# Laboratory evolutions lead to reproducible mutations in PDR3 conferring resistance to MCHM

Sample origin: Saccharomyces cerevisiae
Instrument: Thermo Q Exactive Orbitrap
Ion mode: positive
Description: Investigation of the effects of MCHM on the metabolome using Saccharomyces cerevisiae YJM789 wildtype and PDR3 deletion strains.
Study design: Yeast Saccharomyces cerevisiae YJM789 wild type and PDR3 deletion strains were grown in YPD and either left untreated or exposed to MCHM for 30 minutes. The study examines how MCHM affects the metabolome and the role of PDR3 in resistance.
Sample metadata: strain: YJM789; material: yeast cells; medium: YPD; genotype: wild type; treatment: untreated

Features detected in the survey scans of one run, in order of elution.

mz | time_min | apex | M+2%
71.086 | 0.75 | 1.5e5 | -
399.308 | 0.75 | 1.3e5 | -
289.126 | 0.75 | 1.1e5 | -
231.121 | 0.75 | 1.1e5 | -
393.377 | 0.75 | 9.8e4 | -
64.018 | 0.76 | 6.2e5 | -
130.087 | 0.76 | 5.8e5 | -
429.319 | 0.76 | 3.8e5 | -
122.925 | 0.76 | 3.6e5 | -
145.050 | 0.76 | 3.4e5 | -
352.148 | 0.76 | 2.0e5 | -
374.130 | 0.76 | 1.7e5 | -
271.152 | 0.76 | 1.6e5 | -
136.087 | 0.76 | 1.4e5 | -
355.282 | 0.76 | 1.1e5 | -
205.121 | 0.77 | 1.4e6 | -
330.166 | 0.77 | 9.2e5 | -
385.293 | 0.77 | 9.2e5 | -
242.079 | 0.77 | 8.5e5 | -
102.092 | 0.77 | 6.3e5 | -
331.209 | 0.77 | 4.8e5 | -
429.221 | 0.77 | 4.4e5 | -
399.272 | 0.77 | 2.8e5 | -
284.064 | 0.77 | 2.5e5 | -
294.093 | 0.77 | 2.4e5 | -
311.083 | 0.77 | 2.2e5 | -
315.178 | 0.77 | 2.1e5 | -
389.251 | 0.77 | 1.7e5 | -
145.979 | 0.77 | 1.6e5 | -
501.376 | 0.77 | 1.4e5 | -
441.188 | 0.77 | 1.3e5 | -
244.191 | 0.77 | 1.3e5 | -
425.367 | 0.77 | 1.0e5 | -
310.222 | 0.77 | 9.3e4 | -
368.264 | 0.77 | 8.8e4 | -
195.113 | 0.79 | 5.6e5 | -
179.118 | 0.79 | 3.9e5 | -
105.105 | 0.79 | 3.1e5 | -
167.032 | 0.79 | 1.9e5 | -
326.378 | 0.79 | 1.3e5 | -
443.298 | 0.79 | 1.3e5 | -
259.115 | 0.79 | 1.3e5 | -
388.394 | 0.79 | 1.2e5 | -
156.139 | 0.79 | 1.2e5 | -
191.118 | 0.79 | 1.1e5 | -
301.163 | 0.79 | 1.0e5 | -
503.282 | 0.79 | 9.5e4 | -
204.131 | 0.80 | 1.8e6 | -
183.092 | 0.80 | 1.7e6 | -
180.102 | 0.80 | 6.4e5 | -
97.077 | 0.80 | 4.4e5 | -
231.098 | 0.80 | 4.2e5 | -
204.108 | 0.80 | 4.1e5 | -
101.108 | 0.80 | 3.3e5 | -
152.071 | 0.80 | 2.0e5 | -
191.066 | 0.80 | 1.7e5 | -
373.220 | 0.80 | 1.2e5 | -
393.210 | 0.80 | 1.2e5 | -
82.049 | 0.80 | 1.0e5 | -
270.316 | 0.80 | 9.6e4 | -
148.043 | 0.81 | 1.8e6 | -
197.129 | 0.81 | 1.1e6 | -
113.108 | 0.81 | 5.8e5 | -
163.123 | 0.81 | 5.0e5 | -
139.087 | 0.81 | 4.9e5 | -
128.107 | 0.81 | 4.1e5 | -
305.157 | 0.81 | 3.9e5 | -
440.373 | 0.81 | 2.8e5 | -
123.094 | 0.81 | 2.6e5 | -
221.059 | 0.81 | 1.9e5 | -
275.061 | 0.81 | 1.5e5 | -
149.056 | 0.81 | 1.4e5 | -
302.196 | 0.81 | 1.2e5 | -
158.097 | 0.81 | 1.1e5 | -
69.046 | 0.81 | 8.8e4 | -
244.206 | 0.81 | 7.3e4 | -
181.145 | 0.83 | 7.1e5 | -
129.103 | 0.83 | 6.3e5 | -
118.066 | 0.83 | 6.2e5 | -
173.202 | 0.83 | 5.0e5 | -
221.129 | 0.83 | 3.7e5 | -
536.301 | 0.83 | 2.4e5 | -
103.055 | 0.83 | 2.1e5 | -
57.071 | 0.83 | 1.8e5 | -
176.128 | 0.83 | 1.3e5 | -
556.442 | 0.83 | 1.2e5 | -
75.094 | 0.83 | 9.8e4 | -
329.230 | 0.83 | 9.7e4 | -
72.082 | 0.84 | 8.4e5 | -
74.099 | 0.84 | 1.5e5 | -
216.102 | 0.84 | 1.2e5 | -
98.097 | 0.84 | 1.1e5 | -
570.458 | 0.84 | 9.0e4 | -
680.479 | 0.84 | 8.7e4 | -
124.076 | 0.85 | 1.0e6 | -
141.102 | 0.85 | 4.2e5 | -
107.967 | 0.85 | 3.9e5 | -
109.077 | 0.85 | 3.4e5 | -
147.115 | 0.85 | 2.6e5 | -
87.045 | 0.85 | 2.5e5 | -
